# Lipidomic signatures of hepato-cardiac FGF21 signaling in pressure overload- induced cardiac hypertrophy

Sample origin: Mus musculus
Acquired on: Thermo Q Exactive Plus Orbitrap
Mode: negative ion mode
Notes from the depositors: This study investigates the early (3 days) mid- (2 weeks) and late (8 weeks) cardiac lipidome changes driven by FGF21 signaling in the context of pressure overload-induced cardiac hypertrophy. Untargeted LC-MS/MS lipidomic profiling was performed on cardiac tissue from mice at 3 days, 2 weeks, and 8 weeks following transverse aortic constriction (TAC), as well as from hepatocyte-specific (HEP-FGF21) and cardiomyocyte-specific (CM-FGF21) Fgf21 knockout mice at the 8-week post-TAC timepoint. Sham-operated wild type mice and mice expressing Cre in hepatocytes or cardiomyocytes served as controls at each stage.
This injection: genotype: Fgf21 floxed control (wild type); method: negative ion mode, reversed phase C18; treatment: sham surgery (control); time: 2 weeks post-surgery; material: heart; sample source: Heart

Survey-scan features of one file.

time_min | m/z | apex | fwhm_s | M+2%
16.67 | 226.9945 | 1.1e5 | 140 | -
16.67 | 716.0125 | 8.3e4 | 2 | -
16.68 | 180.9721 | 1.5e5 | 8 | -
16.68 | 331.8295 | 1.2e5 | 36 | -
16.68 | 345.1560 | 8.0e4 | 19 | -
16.68 | 369.0363 | 6.9e4 | 42 | -
16.69 | 198.9410 | 2.7e5 | 97 | -
16.69 | 203.9402 | 1.9e5 | 60 | -
16.69 | 261.9143 | 1.7e5 | 19 | -
16.69 | 173.0444 | 1.7e5 | 17 | -
16.69 | 185.8940 | 1.3e5 | 20 | -
16.69 | 251.8853 | 1.2e5 | 17 | -
16.69 | 194.9234 | 9.9e4 | 57 | -
16.69 | 329.9024 | 9.8e4 | 16 | -
16.69 | 209.0036 | 8.5e4 | 72 | -
16.69 | 487.0205 | 8.3e4 | 123 | -
16.69 | 173.9251 | 7.4e4 | 39 | -
16.69 | 271.1191 | 7.2e4 | 23 | -
16.69 | 397.8897 | 6.9e4 | 15 | -
16.69 | 209.9183 | 6.7e4 | 46 | -
16.70 | 197.9623 | 3.5e5 | 13 | -
16.70 | 202.9389 | 2.9e5 | 139 | -
16.70 | 201.9400 | 2.8e5 | 74 | -
16.70 | 343.8534 | 1.3e5 | 23 | -
16.70 | 1004.8665 | 1.0e5 | 3 | -
16.70 | 323.0139 | 9.6e4 | 52 | -
16.70 | 183.9162 | 9.4e4 | 33 | -
16.70 | 337.0300 | 7.7e4 | 37 | -
16.70 | 333.8256 | 7.6e4 | 38 | -
16.70 | 305.0233 | 6.8e4 | 79 | -
16.71 | 729.0198 | 6.7e4 | 12 | -
16.73 | 202.8564 | 2.9e5 | 17 | -
16.73 | 312.1726 | 6.7e4 | 15 | -
16.74 | 297.1533 | 1.4e5 | 15 | -
16.74 | 673.4823 | 1.0e5 | 15 | -
16.74 | 942.8501 | 7.5e4 | 4 | -
16.74 | 314.8609 | 6.6e4 | 18 | -
16.75 | 723.4975 | 1.1e5 | 14 | -
16.75 | 1447.9650 | 1.1e5 | 13 | -
16.75 | 405.0172 | 9.5e4 | 96 | -
16.75 | 902.7907 | 7.6e4 | 5 | -
16.75 | 199.8637 | 6.6e4 | 15 | -
16.75 | 241.9585 | 6.6e4 | 10 | -
16.75 | 511.0401 | 6.5e4 | 40 | -
16.77 | 156.9798 | 1.9e5 | 14 | -
16.77 | 901.7878 | 7.9e4 | 5 | -
16.78 | 339.2006 | 3.0e5 | 13 | -
16.78 | 193.8528 | 1.9e5 | 14 | -
16.78 | 215.8454 | 1.7e5 | 18 | -
16.78 | 256.9064 | 1.6e5 | 15 | -
16.78 | 244.9531 | 1.4e5 | 11 | -
16.78 | 202.8623 | 8.1e4 | 16 | -
16.78 | 183.9257 | 7.2e4 | 14 | -
16.78 | 356.9995 | 6.6e4 | 16 | -
16.80 | 930.8515 | 3.5e5 | 7 | -
16.80 | 229.8042 | 1.2e5 | 12 | -
16.80 | 401.8814 | 1.2e5 | 13 | -
16.80 | 213.8649 | 1.0e5 | 14 | -
16.80 | 222.8403 | 8.3e4 | 8 | -
16.80 | 229.9006 | 7.2e4 | 11 | -
16.80 | 188.9972 | 7.1e4 | 74 | -
16.82 | 314.8660 | 2.8e5 | 12 | -
16.82 | 956.8664 | 2.0e5 | 4 | -
16.82 | 1448.9677 | 1.0e5 | 12 | -
16.82 | 326.1883 | 8.3e4 | 13 | -
16.82 | 326.8888 | 6.8e4 | 8 | -
16.83 | 247.8922 | 3.4e5 | 11 | -
16.83 | 217.9004 | 2.5e5 | 11 | -
16.83 | 341.8849 | 1.3e5 | 12 | -
16.83 | 160.9727 | 1.2e5 | 15 | -
16.83 | 201.8472 | 1.1e5 | 14 | -
16.83 | 231.8012 | 7.5e4 | 11 | -
16.85 | 311.1692 | 3.7e5 | 13 | -
16.85 | 904.8356 | 2.3e5 | 3 | -
16.85 | 209.8221 | 1.5e5 | 12 | -
16.85 | 294.9506 | 1.2e5 | 10 | -
16.85 | 316.8630 | 1.1e5 | 11 | -
16.85 | 287.8468 | 1.0e5 | 11 | -
16.85 | 170.8864 | 9.8e4 | 13 | -
16.85 | 308.9983 | 8.0e4 | 20 | -
16.85 | 226.8251 | 7.9e4 | 11 | -
16.85 | 325.1807 | 7.6e4 | 12 | -
16.86 | 217.1076 | 7.9e4 | 43 | -
16.86 | 186.8456 | 7.2e4 | 17 | -
16.86 | 223.9841 | 7.1e4 | 3 | -
16.87 | 162.8923 | 1.3e5 | 54 | -
16.88 | 187.0967 | 2.8e5 | 12 | -
16.88 | 275.1657 | 2.1e5 | 11 | -
16.88 | 431.2291 | 8.7e4 | 4 | -
16.88 | 177.8622 | 7.5e4 | 8 | -
16.89 | 183.8969 | 3.0e5 | 12 | -
16.89 | 322.7982 | 1.5e5 | 15 | -
16.89 | 244.9169 | 1.2e5 | 19 | -
16.89 | 227.9066 | 1.1e5 | 18 | -
16.89 | 323.8853 | 6.7e4 | 19 | -
16.90 | 235.8198 | 2.3e5 | 7 | -
16.92 | 255.7910 | 1.3e5 | 8 | -
16.92 | 184.0426 | 7.9e4 | 7 | -
16.92 | 218.8245 | 6.4e4 | 6 | -
16.93 | 253.7939 | 2.3e5 | 7 | -
